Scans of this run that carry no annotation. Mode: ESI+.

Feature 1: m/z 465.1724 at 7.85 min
365.1456 6
383.1538 5
385.2922 100
386.2953 30
387.2975 4
401.1727 6
419.1739 19
435.1492 3

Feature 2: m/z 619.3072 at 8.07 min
499.3580 14
619.3093 100

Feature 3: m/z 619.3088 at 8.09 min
499.3596 12
539.3467 3
619.3104 100

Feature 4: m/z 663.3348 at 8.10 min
543.3849 5
663.3361 100

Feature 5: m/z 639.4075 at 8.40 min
639.4079 100

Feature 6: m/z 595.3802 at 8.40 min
509.2800 4
595.3815 100

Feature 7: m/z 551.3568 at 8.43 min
199.0926 3
551.3550 100

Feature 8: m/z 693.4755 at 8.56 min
133.0866 2
693.4762 100

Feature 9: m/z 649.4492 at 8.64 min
649.4479 100

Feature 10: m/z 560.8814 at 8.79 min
133.0902 61
144.0774 48
177.1137 100
188.1033 52
333.1914 68
419.2432 43

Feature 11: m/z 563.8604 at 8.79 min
177.1157 11
377.2162 9
561.3942 33
563.8584 100

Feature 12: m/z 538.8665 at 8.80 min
124.0804 25
133.0854 100
144.0756 59
166.0922 44
175.0973 18
177.1113 66
188.1039 20
221.1371 26
283.2605 24
289.1661 36
331.1801 24
333.1875 44
340.3171 77
377.2127 24
479.2405 21
525.2833 31

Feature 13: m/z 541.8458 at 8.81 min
133.0872 4
144.0772 7
166.0896 5
177.1105 10
283.2662 7
333.1879 5
340.3230 10
541.8450 100

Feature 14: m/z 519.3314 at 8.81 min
133.0865 4
134.0859 3
144.0768 4
166.0939 2
177.1094 6
333.1890 7
359.2059 3
377.2162 3
463.2564 3
516.3006 2
516.3300 4
517.3707 15
519.3307 100

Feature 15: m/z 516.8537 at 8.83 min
102.0655 39
124.0783 40
133.0843 57
144.0767 54
166.0889 87
177.1106 100
188.1078 35
289.1640 44
331.1740 38
333.1884 71
334.1879 34
377.2146 62
419.2208 50

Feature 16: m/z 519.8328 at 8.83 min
133.0851 6
144.0756 7
160.9742 8
162.9893 6
166.0880 4
177.1128 8
181.0036 4
333.1849 6
359.2088 6
516.8111 5
517.3672 23
519.8315 100

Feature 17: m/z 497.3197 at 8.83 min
131.0689 3
133.0855 10
144.0764 3
166.0875 5
177.1163 3
188.1040 4
289.1660 5
333.1857 5
375.1937 3
377.2143 4
427.2063 3
437.2388 3
494.2989 3
494.8123 5
497.3178 100

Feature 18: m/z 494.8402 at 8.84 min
102.0662 23
133.0863 78
144.0748 86
155.0946 21
166.0878 38
177.1117 100
222.1410 23
289.1605 33
333.1869 51
334.1929 18
377.2126 45
413.2874 25
419.2272 21
427.2056 22
481.2595 39
482.2622 19

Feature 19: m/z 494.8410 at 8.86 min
117.0907 27
133.0856 100
134.0867 21
144.0746 78
166.0893 35
177.1121 72
188.1045 20
221.1364 28
289.1593 30
331.1778 23
333.1905 47
375.1955 19
377.2131 51
413.2872 25
419.2330 26
421.2428 33

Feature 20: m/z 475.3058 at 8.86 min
133.0854 9
144.0726 9
166.0899 4
177.1111 6
375.2088 6
377.2076 5
399.2665 4
419.2325 4
472.2928 4
472.7907 4
473.3437 14
475.3054 100

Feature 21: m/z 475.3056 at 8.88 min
133.0859 4
144.0777 5
166.0867 3
177.1102 3
217.1019 5
282.2791 3
289.1610 4
333.1903 5
377.2160 8
472.3018 5
472.8010 3
473.3405 5
475.3056 100

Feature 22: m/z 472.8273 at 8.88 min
133.0845 83
134.0909 24
144.0738 61
166.0894 57
177.1091 75
178.1161 46
221.1390 45
289.1619 46
333.1864 100
347.1637 29
375.1963 29
377.2144 56
378.2163 46
435.2184 28
437.2376 52
450.2920 29

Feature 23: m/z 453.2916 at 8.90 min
133.0875 7
144.0765 5
289.1590 6
331.1601 5
333.1860 7
377.2144 6
391.1919 5
437.2347 6
450.7822 6
453.2922 100

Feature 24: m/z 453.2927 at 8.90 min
133.0850 5
144.0763 4
177.1084 5
289.1632 3
333.1931 5
377.2137 4
450.7821 6
453.2913 100

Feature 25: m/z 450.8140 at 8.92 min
133.0848 86
166.0855 52
177.1120 97
333.1837 100
369.2938 100
377.2129 55
419.2274 45

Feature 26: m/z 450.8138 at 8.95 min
369.2953 100
370.3006 18

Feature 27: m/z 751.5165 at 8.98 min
133.0844 2
751.5175 100

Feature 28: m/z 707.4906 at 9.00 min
707.3548 1
707.4904 100

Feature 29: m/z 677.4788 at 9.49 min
677.4796 100

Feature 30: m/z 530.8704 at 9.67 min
133.0857 60
144.0782 70
166.0894 100
177.1144 55
188.0999 27
221.1384 27
289.1728 27
333.1909 54
377.2138 43
463.2460 25
529.3291 33

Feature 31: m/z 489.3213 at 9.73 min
133.0856 11
144.0751 10
166.0912 9
177.1138 8
487.3578 7
489.3208 100

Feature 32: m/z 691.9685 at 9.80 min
133.0859 100
144.0755 69
166.0891 38
177.1119 59
188.1013 25
210.1138 47
221.1342 51
225.2576 30
232.1329 28
289.1597 32
333.1901 26
657.3567 30

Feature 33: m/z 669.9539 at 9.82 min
124.0812 20
133.0856 92
144.0778 49
166.0881 67
177.1111 100
188.0993 65
210.1138 33
221.1369 23
239.1417 21
289.1541 28
333.1888 23
419.2194 22

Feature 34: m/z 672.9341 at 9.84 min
133.0847 11
144.0763 6
289.1618 7
672.9354 100

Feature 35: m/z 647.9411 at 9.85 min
133.0865 100
134.0889 35
144.0750 87
166.0897 53
177.1104 86
188.1054 22
210.1137 23
289.1580 27
333.1867 34
377.2119 25
419.2288 31

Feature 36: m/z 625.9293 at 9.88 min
124.0807 25
133.0874 100
144.0770 81
166.0903 37
177.1115 57
188.1020 37
221.1392 28
232.1302 29
283.1787 28
289.1619 32
333.1850 80
375.1987 50
567.3006 26
613.3337 30

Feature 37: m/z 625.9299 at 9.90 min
133.0858 100
144.0766 72
166.0907 62
177.1135 72
221.1368 77
289.1550 48
333.1886 58
375.1933 52

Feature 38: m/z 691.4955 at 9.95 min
133.0854 1
691.4943 100

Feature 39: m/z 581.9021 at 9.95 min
133.0854 97
144.0767 73
166.0932 48
177.1110 100
188.1022 78
221.1362 65
377.2137 68

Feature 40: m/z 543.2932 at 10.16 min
142.9403 9
540.3571 5
543.2927 100

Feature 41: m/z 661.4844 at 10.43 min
661.4841 100

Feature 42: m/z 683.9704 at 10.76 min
133.0857 57
134.0906 29
144.0782 31
166.0879 35
177.1120 100
221.1401 42
377.2167 29
421.2415 36
657.3566 27
680.4344 32

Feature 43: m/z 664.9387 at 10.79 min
133.0876 6
144.0755 12
166.0888 9
177.1137 4
188.1011 5
333.1889 5
664.9406 100

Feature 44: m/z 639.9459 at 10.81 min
102.0674 24
133.0847 100
144.0771 61
166.0907 35
177.1111 49
188.1023 33
221.1370 35
232.1268 37
333.1874 28
377.2141 47
421.2433 37
515.3486 24

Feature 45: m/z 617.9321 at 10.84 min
133.0861 68
144.0755 19
166.0896 38
177.1127 67
188.0987 44
221.1343 22
265.1741 16
377.2136 18
378.2220 17
421.2349 18
569.3191 19
613.3475 30
615.4395 100

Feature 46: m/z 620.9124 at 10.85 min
144.0747 8
166.0883 6
421.2321 6
620.9128 100

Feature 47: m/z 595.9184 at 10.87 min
133.0870 63
134.0881 39
144.0790 53
166.0908 76
177.1118 100
221.1374 37
377.2162 54
421.2348 33
523.2682 32

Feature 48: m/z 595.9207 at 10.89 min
124.0832 33
133.0863 83
144.0773 100
166.0894 74
177.1122 73
210.1170 32
421.2400 33
457.3195 34
569.2924 53

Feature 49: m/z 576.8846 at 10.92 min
133.0856 9
188.1016 10
377.2238 10
419.2342 12
525.2778 10
576.8843 100

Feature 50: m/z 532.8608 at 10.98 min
144.0740 14
177.1087 8
377.2216 8
525.2921 11
526.2837 8
532.8580 100

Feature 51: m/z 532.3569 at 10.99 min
133.0855 4
144.0768 8
166.0912 5
177.1122 9
333.1913 6
421.2450 7
525.2855 5
532.3576 100

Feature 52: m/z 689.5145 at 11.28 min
689.5143 100

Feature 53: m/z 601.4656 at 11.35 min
601.4656 100

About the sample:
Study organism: Homo sapiens
Instrument: maXis
Run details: material: child mattress dust; health: asthma
Project: Mattress Dust
MassIVE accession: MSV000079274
